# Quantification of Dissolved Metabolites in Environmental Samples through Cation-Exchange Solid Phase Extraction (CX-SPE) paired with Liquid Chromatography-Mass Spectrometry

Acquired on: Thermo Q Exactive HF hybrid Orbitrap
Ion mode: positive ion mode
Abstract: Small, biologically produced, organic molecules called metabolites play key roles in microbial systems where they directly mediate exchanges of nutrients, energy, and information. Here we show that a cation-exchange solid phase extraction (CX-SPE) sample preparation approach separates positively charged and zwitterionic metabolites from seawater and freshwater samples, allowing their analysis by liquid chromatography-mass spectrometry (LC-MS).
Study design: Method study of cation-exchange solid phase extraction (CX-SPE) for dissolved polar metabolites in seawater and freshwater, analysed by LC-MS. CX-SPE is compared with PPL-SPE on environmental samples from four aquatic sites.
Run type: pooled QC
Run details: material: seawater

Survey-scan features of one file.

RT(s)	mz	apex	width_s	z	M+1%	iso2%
5	100.076	6.9e5	45	-	-	-
5	75.056	6.2e5	351	-	-	-
5	210.058	4.8e5	5	-	-	-
5	391.284	3.0e5	7	-	-	-
5	90.055	2.2e5	6	-	-	-
5	80.050	2.2e5	14	-	-	-
5	115.050	2.0e5	6	-	-	-
5	213.276	2.0e5	4	-	-	-
5	101.035	1.9e5	5	-	-	-
5	228.105	1.8e5	6	-	-	-
5	163.098	1.7e5	6	-	-	-
5	116.071	1.3e5	6	-	-	-
6	84.056	4.8e7	3	-	-	-
6	179.093	2.8e7	3	-	-	-
6	85.040	2.1e7	3	-	-	-
6	124.087	1.6e7	3	-	-	-
6	123.079	1.5e7	5	-	-	-
6	126.066	6.8e6	3	-	-	-
6	137.082	3.4e6	3	-	-	-
6	107.061	2.7e6	4	-	-	-
6	120.056	2.5e6	4	-	-	-
6	68.050	2.0e6	4	-	-	-
6	112.063	1.1e6	4	-	-	-
6	100.040	4.7e5	3	-	-	-
6	69.045	4.6e5	4	-	-	-
6	66.035	3.4e5	4	-	-	-
6	70.041	2.0e5	5	-	-	-
6	97.040	2.0e5	4	-	-	-
6	150.103	1.8e5	4	-	-	-
6	103.051	1.1e5	8	-	-	-
7	74.097	4.0e7	3	1	4	-
7	111.092	1.5e7	4	-	-	-
7	88.076	3.9e6	4	1	4	-
7	99.092	2.5e6	4	-	-	-
7	72.081	2.3e6	10	-	-	-
7	73.077	1.7e6	5	-	-	-
7	97.077	1.6e6	4	-	-	-
7	113.108	1.2e6	4	-	-	-
7	100.113	1.1e6	9	-	-	-
7	259.148	6.2e5	4	-	-	-
7	61.040	5.7e5	8	-	-	-
7	127.087	3.2e5	4	-	-	-
7	103.087	3.1e5	7	-	-	-
7	129.102	3.0e5	4	-	-	-
7	112.076	2.8e5	7	-	-	-
7	96.081	2.7e5	4	-	-	-
7	67.042	2.4e5	3	-	-	-
7	89.035	2.4e5	5	-	-	-
7	89.071	2.0e5	4	-	-	-
7	153.090	1.9e5	8	-	-	-
7	94.066	1.6e5	25	-	-	-
7	102.067	1.5e5	7	-	-	-
7	145.097	1.4e5	4	-	-	-
7	152.118	1.4e5	4	-	-	-
7	98.061	1.3e5	8	-	-	-
7	170.129	1.2e5	4	-	-	-
8	90.092	2.0e6	14	-	-	-
8	73.040	3.2e5	15	-	-	-
8	284.197	1.2e5	9	-	-	-
9	296.046	2.4e6	14	1	4	-
9	149.023	1.2e6	22	1	8	-
9	270.148	1.2e6	21	-	-	-
9	338.342	8.6e5	14	1	25	-
9	382.130	7.7e5	14	-	-	-
9	428.276	5.6e5	9	1	24	5
9	269.035	2.9e5	12	-	-	-
9	341.104	2.8e5	13	-	-	-
9	257.153	2.2e5	10	-	-	-
10	177.055	3.7e5	28	1	12	-
10	223.097	2.8e5	17	1	14	-
11	309.041	4.3e6	70	1	4	-
11	285.181	1.1e5	13	-	-	-
12	354.099	7.9e5	34	1	7	-
12	441.271	2.1e5	76	-	-	-
12	271.152	1.1e5	36	-	-	-
14	62.982	1.2e5	91	-	-	-
17	91.051	1.1e5	97	-	-	-
19	367.094	9.9e6	81	-	-	-
20	128.954	2.1e5	77	-	-	-
22	340.083	2.4e5	82	-	-	-
31	130.159	2.6e5	184	-	-	-
32	87.056	5.0e5	221	1	4	4
34	212.033	1.1e5	84	-	-	-
39	91.030	3.1e5	47	-	-	-
39	105.045	1.2e5	14	-	-	-
40	272.970	2.4e5	87	-	-	-
40	88.113	1.1e5	124	-	-	-
47	105.045	1.3e5	10	-	-	-
55	105.045	1.3e5	24	-	-	-
64	445.165	3.3e5	100	1	21	-
64	411.989	1.6e5	79	-	-	-
64	429.016	1.5e5	79	-	-	-
65	368.099	5.9e5	81	-	-	-
81	336.196	1.5e5	8	1	28	-
85	328.100	7.3e5	9	1	19	4
86	236.165	1.1e5	8	-	-	-
87	280.133	7.1e5	6	1	19	-
87	237.127	2.9e5	7	1	16	-
87	283.133	2.4e5	7	1	22	-
87	265.122	2.2e5	8	1	23	-
87	328.191	1.7e5	7	1	19	-
87	432.238	1.2e5	19	1	29	-
88	473.265	3.0e5	12	1	27	-
88	214.099	1.8e5	77	-	-	-
88	255.159	1.3e5	7	-	-	-
88	415.212	1.2e5	22	1	35	-
89	237.091	4.2e5	7	1	16	-
89	255.102	2.7e5	8	1	18	-
89	105.045	1.3e5	74	-	-	-
91	358.122	4.8e5	8	1	22	-
92	300.069	6.2e6	7	1	17	4
94	269.154	1.5e5	13	-	-	-
97	264.069	9.8e5	7	1	14	5
98	183.078	7.7e5	8	1	6	-
98	98.985	4.3e5	8	-	-	-
98	163.075	1.4e5	12	-	-	-
98	309.227	1.1e5	11	-	-	-
99	158.154	1.3e5	11	-	-	-
100	199.181	1.0e6	10	1	12	-
100	207.159	2.5e5	8	-	-	-
100	217.107	1.8e5	8	-	-	-
100	244.191	1.5e5	20	1	17	-
102	226.180	3.7e5	17	1	17	-
102	251.185	3.6e5	9	1	15	-
102	163.133	1.0e7	7	1	8	1
102	107.071	1.7e6	7	1	5	2
102	180.159	1.4e6	7	1	9	-
102	89.060	8.1e5	7	1	5	18
102	130.086	2.8e5	8	-	-	-
102	144.138	2.6e5	8	-	-	-
102	142.123	2.4e5	10	-	-	-
102	101.097	1.7e5	7	-	-	-
102	185.115	1.5e5	7	-	-	-
102	191.107	1.1e5	10	-	-	-
103	149.060	1.4e5	8	-	-	-
103	208.191	1.4e5	8	-	-	-
104	85.077	4.2e5	4	-	-	-
104	103.087	1.3e5	5	-	-	-
105	210.185	1.9e5	12	1	16	-
106	171.149	5.0e6	9	1	9	-
106	254.223	3.6e5	10	1	21	-
106	73.065	2.5e5	9	-	-	-
106	229.203	2.2e5	9	1	14	-
106	476.307	2.0e5	12	1	22	-
106	149.117	2.0e5	6	-	-	-
106	208.133	1.3e5	12	-	-	-
106	520.333	1.2e5	14	1	33	-
106	153.091	1.2e5	15	-	-	-
107	196.170	6.2e6	11	1	13	1
107	198.185	6.2e5	12	1	12	-
107	194.154	5.2e5	10	1	15	-
107	198.128	3.8e5	12	1	16	-
107	91.030	3.1e5	95	-	-	-
107	302.196	2.4e5	7	-	-	-
109	432.281	2.7e5	11	1	22	-
109	212.164	2.3e5	10	1	12	-
109	179.064	2.1e5	9	-	-	-
110	242.223	1.2e5	9	-	-	-
110	214.180	1.1e5	17	-	-	-
111	184.170	1.6e7	11	1	12	1
111	182.154	2.3e6	11	1	11	-
111	388.254	4.5e5	10	1	19	-
111	193.144	2.7e5	8	-	-	-
111	156.138	1.5e5	16	-	-	-
111	122.097	1.3e5	40	-	-	-
112	139.075	6.2e5	8	1	10	-
112	135.102	5.2e5	7	-	-	-
112	198.149	3.2e5	15	1	11	-
112	200.165	2.3e5	18	1	12	-
112	135.081	1.6e5	9	-	-	-
112	137.164	1.2e5	6	-	-	-
113	186.149	3.8e5	10	1	11	-
113	195.124	1.6e5	8	-	-	-
113	149.096	1.4e5	11	-	-	-
114	344.228	6.8e5	8	1	14	-
114	180.138	2.2e5	11	-	-	-
114	214.099	1.8e5	25	-	-	-
115	173.060	5.8e5	8	1	12	-
115	456.073	1.1e5	7	-	-	-
116	317.128	6.2e5	5	1	14	-
116	168.138	5.4e5	11	1	11	-
116	244.986	2.3e5	7	-	-	-
116	428.276	1.8e5	31	-	-	-
117	166.086	3.9e5	8	1	9	-
117	125.060	1.7e5	7	-	-	-
117	121.065	1.2e5	7	-	-	-
118	300.202	7.7e5	8	1	13	-
118	283.175	4.5e5	7	1	12	-
119	184.133	1.0e6	8	1	10	-
119	172.133	1.8e5	22	-	-	-
119	154.123	1.6e5	15	-	-	-
119	148.076	1.3e5	8	-	-	-
121	166.123	3.4e5	10	1	12	-
122	239.149	1.7e6	7	1	12	-
122	256.175	5.3e5	7	1	10	-
122	226.090	1.8e5	9	-	-	-
122	454.347	1.1e5	16	-	-	-
123	303.112	1.4e5	6	-	-	-
124	100.076	8.9e5	7	-	-	-
125	140.107	3.0e6	7	1	9	-
126	453.344	4.4e5	15	-	-	-
126	117.103	2.9e5	7	-	-	-
127	126.092	7.8e5	7	1	8	-
127	144.048	1.2e5	7	-	-	-
128	114.092	3.6e6	7	1	6	-
128	160.076	5.9e5	12	1	11	-
128	208.133	1.1e5	10	-	-	-
129	195.123	3.9e6	6	1	8	-
129	212.149	4.4e5	6	1	9	-
129	133.086	1.3e5	6	-	-	-
130	152.107	4.4e5	9	1	9	-
130	240.181	2.5e5	6	-	-	-
130	358.207	1.4e5	7	-	-	-
131	239.139	2.1e5	13	-	-	-
131	135.097	3.4e5	9	1	17	-
131	128.107	1.3e5	8	-	-	-
132	180.102	1.6e5	13	-	-	-
133	138.091	7.9e5	7	1	9	-
133	166.086	6.1e5	7	1	9	-
133	140.034	3.0e5	5	-	-	-
133	146.060	1.4e5	7	-	-	-
133	122.024	1.1e5	5	-	-	-
134	227.175	1.7e6	6	1	14	-
134	285.229	4.8e5	7	1	19	-
134	124.076	3.2e5	8	-	-	-
134	314.182	3.1e5	4	-	-	-
134	174.112	2.1e5	5	-	-	-
134	158.118	1.7e5	7	-	-	-
134	118.032	1.3e5	5	-	-	-
134	267.145	1.2e5	6	-	-	-
135	151.097	2.9e6	4	1	7	-
135	168.123	8.8e5	4	-	-	-
135	174.055	7.0e5	4	1	10	-
135	152.071	6.2e5	5	1	11	-
135	196.154	3.5e5	4	-	-	-
135	89.060	3.2e5	4	-	-	-
135	110.060	2.6e5	7	-	-	-
135	194.118	2.5e5	22	-	-	-
135	228.123	2.4e5	6	-	-	-
135	199.108	2.2e5	6	-	-	-
135	130.086	1.7e5	5	-	-	-
135	190.050	1.6e5	6	-	-	-
135	197.128	1.2e5	5	-	-	-
135	421.093	1.2e5	7	-	-	-
135	156.102	1.1e5	9	-	-	-
135	192.096	1.1e5	4	-	-	-
136	124.087	3.2e6	5	1	6	2
136	125.082	1.0e6	7	1	5	-
136	206.139	9.7e5	6	1	10	-
136	138.055	4.6e5	4	-	-	-
136	253.128	3.1e5	4	-	-	-
136	170.118	3.1e5	5	-	-	-
136	188.128	2.3e5	5	-	-	-
136	144.102	1.8e5	6	-	-	-
136	187.108	1.5e5	7	-	-	-
136	142.098	1.4e5	9	-	-	-
136	186.113	1.3e5	5	-	-	-
136	246.181	1.1e5	4	-	-	-
139	171.113	2.3e6	221	1	9	-
139	298.097	6.0e5	22	1	12	-
139	225.207	1.7e5	57	1	15	-
143	127.073	1.2e5	335	-	-	-
146	445.165	5.4e5	24	1	17	-
149	172.076	3.2e5	27	-	-	-
149	214.099	2.2e5	76	-	-	-
149	121.040	1.4e5	23	-	-	-
151	139.050	1.3e5	23	-	-	-
153	96.045	3.6e5	14	-	-	-
160	202.180	1.8e5	19	-	-	-
161	420.121	1.2e5	30	-	-	-
162	309.041	2.4e6	426	-	-	-
162	124.039	6.8e5	39	1	7	-
162	354.099	2.7e5	177	1	9	-
164	258.087	2.9e5	8	-	-	-
168	123.055	3.4e5	18	1	7	-
168	237.911	1.2e5	7	-	-	-
169	144.982	2.6e6	8	1	4	43
169	411.989	1.1e6	9	1	7	43
169	429.016	1.1e6	10	1	7	47
169	233.915	5.9e5	6	1	6	87
169	162.009	5.6e5	8	1	4	50
169	353.936	5.4e5	11	-	-	-
169	456.027	4.3e5	10	1	8	43
169	250.941	3.9e5	7	-	-	-
169	252.940	3.8e5	6	-	-	-
169	370.963	2.7e5	10	-	-	-
169	397.974	2.6e5	10	-	-	-
169	355.934	2.5e5	10	-	-	-
169	678.997	1.8e5	12	1	12	50
169	500.922	1.7e5	6	-	-	-
169	502.920	1.5e5	6	-	-	-
169	179.035	1.3e5	8	-	-	-
170	91.030	2.9e5	25	-	-	-
170	372.961	1.2e5	10	-	-	-
174	147.055	1.2e5	34	-	-	-
176	97.040	1.9e5	16	-	-	-
177	91.030	2.9e5	10	-	-	-
181	69.045	1.7e5	13	-	-	-
183	167.093	3.4e5	30	1	12	-
183	130.086	1.3e5	34	-	-	-
186	120.056	2.1e5	16	-	-	-
194	382.130	2.1e5	185	-	-	-
198	239.175	2.2e5	40	1	20	-
205	140.082	1.8e5	21	-	-	-
209	93.041	1.6e5	337	1	14	-
209	105.045	1.3e5	80	-	-	-
210	102.092	1.7e5	349	-	-	-
210	112.062	1.1e5	8	-	-	-
210	171.084	1.0e6	25	1	8	-
211	150.077	2.7e6	18	1	6	-
211	153.074	6.1e5	25	-	-	-
211	458.111	1.3e5	17	-	-	-
212	120.056	2.6e5	15	-	-	-
217	100.076	2.4e5	55	-	-	-
225	136.062	1.9e5	32	-	-	-
228	252.109	4.2e5	29	-	-	-
228	93.022	2.5e5	44	-	-	-
231	74.061	1.5e5	22	-	-	-
234	166.123	6.9e6	5	1	11	-
234	121.065	1.4e6	5	1	8	-
234	150.112	8.1e5	5	1	7	2
234	111.092	3.5e5	6	-	-	-
234	474.157	1.4e5	4	-	-	-
234	91.055	1.3e5	7	-	-	-
234	103.055	1.3e5	6	-	-	-
235	116.071	1.5e6	19	1	6	-
242	130.159	2.5e5	61	-	-	-
242	105.045	1.2e5	13	-	-	-
247	110.060	1.3e5	27	-	-	-
256	100.076	2.2e5	344	-	-	-
258	87.056	2.6e5	85	-	-	-
260	74.061	1.6e5	492	-	-	-
263	93.022	2.3e5	4	-	-	-
267	91.030	3.1e5	93	-	-	-
269	81.045	2.2e5	271	-	-	-
273	93.022	2.4e5	408	-	-	-
273	118.086	1.8e5	120	-	-	-
273	105.045	1.3e5	35	-	-	-
279	228.196	1.9e5	378	-	-	-
279	400.244	1.9e5	430	-	-	-
279	444.380	1.6e5	436	-	-	-
279	383.153	1.1e5	32	-	-	-
288	92.037	2.7e6	784	-	-	-
290	130.159	3.4e5	143	-	-	-
290	269.035	1.4e5	31	-	-	-
291	296.046	8.4e5	188	1	5	-
291	383.218	3.2e5	293	1	21	-
291	678.997	1.7e5	29	-	-	-
291	269.107	1.2e5	26	-	-	-
292	276.196	2.7e5	280	1	21	-
293	232.154	2.7e6	59	1	13	-
293	273.089	6.1e5	28	1	13	-
293	404.032	1.3e5	34	-	-	-
293	365.207	1.2e5	276	-	-	-
294	268.104	1.0e6	27	-	-	-
294	313.176	1.4e5	246	-	-	-
294	530.143	1.3e5	38	-	-	-
295	257.152	1.6e5	29	-	-	-
296	228.123	1.3e5	192	-	-	-
298	268.014	2.2e5	116	-	-	-
299	250.988	4.0e6	245	-	-	-
299	107.967	4.2e5	35	-	-	-
299	265.004	3.8e5	193	-	-	-
299	180.109	3.6e5	34	1	4	4
300	117.114	5.2e5	34	1	5	-
302	319.055	3.3e5	38	-	-	-
302	73.077	2.1e5	77	-	-	-
303	120.081	4.2e5	9	1	9	-
303	166.086	4.0e5	9	1	9	-
304	136.062	3.3e6	19	1	6	-
304	128.131	1.6e5	7	-	-	-
305	174.137	2.0e5	7	-	-	-
305	166.080	1.2e5	6	-	-	-
307	96.045	7.2e6	16	1	5	-
308	105.045	1.3e5	12	-	-	-
318	105.045	1.2e5	12	-	-	-
319	87.056	2.2e5	16	-	-	-
320	88.076	2.0e5	373	-	-	-
331	105.045	1.2e5	12	-	-	-
345	105.045	1.3e5	10	-	-	-
350	105.045	1.2e5	7	-	-	-
352	91.030	3.0e5	67	-	-	-
352	93.041	1.6e5	362	1	12	-
355	97.084	2.7e5	12	-	-	-
356	105.045	1.2e5	13	-	-	-
359	98.091	1.1e5	26	-	-	-
362	97.084	3.6e5	13	-	-	-
363	199.127	1.7e6	24	-	-	-
364	141.074	2.1e7	25	1	5	2
364	142.080	6.4e6	25	1	7	-
364	126.066	1.9e6	19	1	6	-
364	200.134	4.9e5	25	-	-	-
364	138.055	4.3e5	25	-	-	-
364	184.119	2.0e5	18	-	-	-
367	87.056	2.5e5	66	-	-	-
370	274.274	1.7e5	510	-	-	-
370	105.045	1.2e5	4	-	-	-
371	91.030	3.2e5	18	-	-	-
375	124.087	8.9e5	291	-	-	-
375	423.183	4.8e5	518	1	18	-
